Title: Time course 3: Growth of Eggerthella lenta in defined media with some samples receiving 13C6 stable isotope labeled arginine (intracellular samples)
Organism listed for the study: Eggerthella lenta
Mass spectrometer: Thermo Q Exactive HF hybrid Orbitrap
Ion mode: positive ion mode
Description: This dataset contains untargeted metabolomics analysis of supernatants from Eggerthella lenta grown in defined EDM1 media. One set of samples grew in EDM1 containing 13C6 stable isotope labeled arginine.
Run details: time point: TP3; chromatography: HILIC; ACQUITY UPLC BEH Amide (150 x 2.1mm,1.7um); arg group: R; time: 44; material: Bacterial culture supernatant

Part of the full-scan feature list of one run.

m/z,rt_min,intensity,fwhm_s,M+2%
110.060,5.54,4.2e4,14,-
231.103,5.56,6.1e4,6,-
230.248,5.56,4.0e4,4,-
77.039,5.57,6.6e5,7,-
120.066,5.57,2.5e5,57,-
182.976,5.57,9.4e4,18,-
196.118,5.57,6.0e4,6,-
139.999,5.57,4.6e4,7,-
210.185,5.57,4.2e4,24,-
90.091,5.58,6.9e5,4,-
434.781,5.58,1.2e5,4,-
141.954,5.58,8.9e4,8,-
540.331,5.58,6.2e4,7,-
584.357,5.58,5.1e4,23,-
218.091,5.58,4.6e4,35,-
106.050,5.58,3.9e4,3,-
184.145,5.59,4.3e4,22,-
146.118,5.60,2.5e5,4,-
196.180,5.60,2.1e5,48,-
214.036,5.60,1.5e5,7,-
198.196,5.61,9.1e4,16,-
231.130,5.61,6.7e4,6,-
214.054,5.61,6.3e4,5,-
99.014,5.61,6.0e4,6,-
196.184,5.62,8.4e4,37,-
100.077,5.62,4.2e4,3,-
77.039,5.64,6.8e5,7,-
60.064,5.64,3.6e5,6,-
130.091,5.64,9.1e4,5,-
106.050,5.64,5.3e4,11,-
199.181,5.65,5.3e5,5,-
148.108,5.65,4.8e4,8,-
135.114,5.66,5.7e4,6,-
437.797,5.66,5.0e4,43,-
131.095,5.67,3.0e5,4,-
213.208,5.67,9.2e4,6,-
214.977,5.67,8.5e4,7,-
214.204,5.67,6.0e4,42,-
127.123,5.67,4.9e4,6,-
213.972,5.67,4.4e4,4,-
198.177,5.68,2.7e5,26,-
196.156,5.68,1.1e5,23,-
256.100,5.68,6.8e4,4,-
182.977,5.68,6.6e4,3,-
99.014,5.68,5.3e4,5,-
184.181,5.68,4.5e4,12,-
196.120,5.69,7.2e4,11,-
239.150,5.69,4.7e4,21,-
104.107,5.70,5.6e5,3,-
214.033,5.70,3.1e5,7,-
196.159,5.70,2.2e5,17,-
279.182,5.71,1.6e5,4,-
141.967,5.71,7.6e4,8,-
214.149,5.72,3.0e5,9,-
234.115,5.72,5.7e4,119,-
183.983,5.72,5.0e4,7,-
200.074,5.73,5.9e4,13,-
217.129,5.74,9.8e4,3,-
112.051,5.74,8.1e4,3,-
145.109,5.74,7.8e4,6,-
228.232,5.74,4.7e4,31,-
606.370,5.74,4.2e4,9,-
241.204,5.75,4.2e5,5,-
214.029,5.75,2.2e5,4,-
99.014,5.75,4.0e4,3,-
576.370,5.75,4.0e4,7,-
214.071,5.76,3.7e5,7,-
214.112,5.76,2.8e5,7,-
90.091,5.76,1.7e5,4,-
266.153,5.76,9.4e4,3,-
267.174,5.76,8.1e4,3,-
214.055,5.76,7.3e4,11,-
196.152,5.76,7.2e4,21,-
215.104,5.77,1.2e5,38,-
60.058,5.77,1.0e5,7,-
214.129,5.77,7.9e4,6,-
219.048,5.77,6.0e4,90,-
294.174,5.77,5.6e4,40,-
226.090,5.77,4.0e4,6,-
115.095,5.77,3.9e4,40,-
74.060,5.78,4.9e5,2,-
214.146,5.78,3.2e5,8,-
196.221,5.78,6.4e4,14,-
214.050,5.78,5.8e4,14,-
182.976,5.78,5.5e4,12,-
170.129,5.79,6.6e4,25,-
231.103,5.79,6.2e4,4,-
135.121,5.79,5.2e4,17,-
152.071,5.80,6.4e4,3,-
231.130,5.80,5.9e4,5,-
214.033,5.81,3.2e5,9,-
214.972,5.81,1.9e5,8,-
213.213,5.81,1.8e5,8,-
198.196,5.81,7.7e4,19,-
182.995,5.81,5.9e4,22,-
78.042,5.81,4.9e4,9,-
106.050,5.81,4.2e4,6,-
240.207,5.82,6.8e4,61,-
214.122,5.83,6.9e4,10,-
99.014,5.83,3.9e4,10,-
